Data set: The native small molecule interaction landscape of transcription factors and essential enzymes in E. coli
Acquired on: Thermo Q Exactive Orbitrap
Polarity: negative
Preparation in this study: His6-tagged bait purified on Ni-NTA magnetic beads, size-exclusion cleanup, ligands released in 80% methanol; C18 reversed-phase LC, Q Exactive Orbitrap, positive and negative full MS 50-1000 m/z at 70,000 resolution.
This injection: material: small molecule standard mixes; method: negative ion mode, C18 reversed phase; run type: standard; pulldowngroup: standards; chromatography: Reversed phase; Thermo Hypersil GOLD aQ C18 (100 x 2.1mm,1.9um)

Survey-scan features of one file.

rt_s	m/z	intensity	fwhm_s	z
371	312.904	6.8e4	22	-
372	457.316	1.1e5	13	-
372	397.368	9.2e4	10	-
372	380.878	7.1e4	15	-
372	648.798	6.8e4	18	-
372	619.864	6.8e4	8	-
372	554.867	5.5e4	17	-
373	568.841	1.0e5	100	-
373	656.818	8.3e4	29	-
373	719.788	8.1e4	6	-
373	651.818	6.9e4	11	-
374	544.857	1.2e5	169	-
374	621.806	1.1e5	96	-
374	276.961	8.8e4	89	-
374	262.981	7.7e4	27	-
374	788.778	7.7e4	28	-
374	560.849	6.8e4	13	-
375	560.873	1.1e5	52	-
375	166.923	8.7e4	116	-
376	514.863	7.0e4	20	-
377	720.788	7.3e4	13	-
377	716.840	6.4e4	6	-
377	410.888	6.0e4	6	-
377	558.834	5.7e4	9	-
378	397.332	8.9e4	11	-
379	804.756	1.1e5	62	-
379	346.963	7.1e4	17	-
379	751.798	6.4e4	6	-
379	766.773	1.0e5	55	-
379	413.221	9.2e4	54	-
379	408.907	8.2e4	65	-
379	542.896	6.8e4	27	-
381	424.885	8.1e4	79	-
381	619.840	7.9e4	44	-
381	574.810	7.3e4	6	-
381	834.714	6.3e4	6	-
382	749.798	8.6e4	16	-
382	668.788	7.3e4	17	-
382	506.821	7.3e4	5	-
382	361.943	5.7e4	14	-
383	524.850	1.1e5	86	-
383	617.841	9.5e4	55	-
383	575.852	9.5e4	139	-
383	878.757	9.1e4	50	-
383	864.779	8.9e4	26	-
383	802.756	8.6e4	17	-
383	307.930	8.4e4	8	-
383	207.011	7.0e4	18	-
384	794.789	1.1e5	80	-
384	688.830	8.0e4	42	-
384	806.757	7.9e4	45	-
384	730.819	6.4e4	15	-
385	504.914	9.4e4	23	-
385	634.872	8.6e4	28	-
385	341.196	6.7e4	7	-
387	355.321	7.0e4	9	-
387	391.288	6.5e4	7	-
388	746.798	1.0e5	94	-
388	292.938	8.3e4	82	-
388	355.285	8.3e4	11	-
388	409.368	8.1e4	12	-
388	327.254	7.0e4	10	-
388	555.267	7.0e4	13	-
388	603.863	6.7e4	9	-
389	289.086	7.7e4	8	-
390	439.198	1.1e5	4	-
390	663.098	1.1e5	6	-
390	343.215	1.1e5	6	-
390	777.077	1.0e5	4	-
390	425.183	1.0e5	6	-
390	481.425	9.6e4	11	-
390	547.190	9.2e4	5	-
390	415.233	6.4e4	6	-
390	468.858	6.1e4	11	-
391	713.094	1.2e5	6	-
391	375.162	1.2e5	6	-
391	697.116	1.1e5	6	-
391	459.185	1.1e5	6	-
391	569.156	9.9e4	4	-
391	365.236	9.2e4	6	-
391	346.998	9.2e4	18	-
391	675.540	9.2e4	4	-
391	454.273	9.2e4	44	-
391	599.171	9.2e4	6	-
391	391.937	8.2e4	19	-
391	646.855	1.2e5	69	-
391	465.233	6.4e4	10	-
392	308.891	1.0e5	18	-
392	552.864	1.0e5	102	-
393	479.409	1.1e5	11	-
394	554.867	8.2e4	20	-
394	554.825	8.1e4	15	-
395	394.892	8.0e4	13	-
395	262.981	8.0e4	27	-
395	382.926	6.5e4	7	-
396	344.906	6.4e4	5	-
397	425.363	9.2e4	13	-
397	762.775	7.7e4	8	-
397	751.797	7.1e4	6	-
398	381.249	8.6e4	4	-
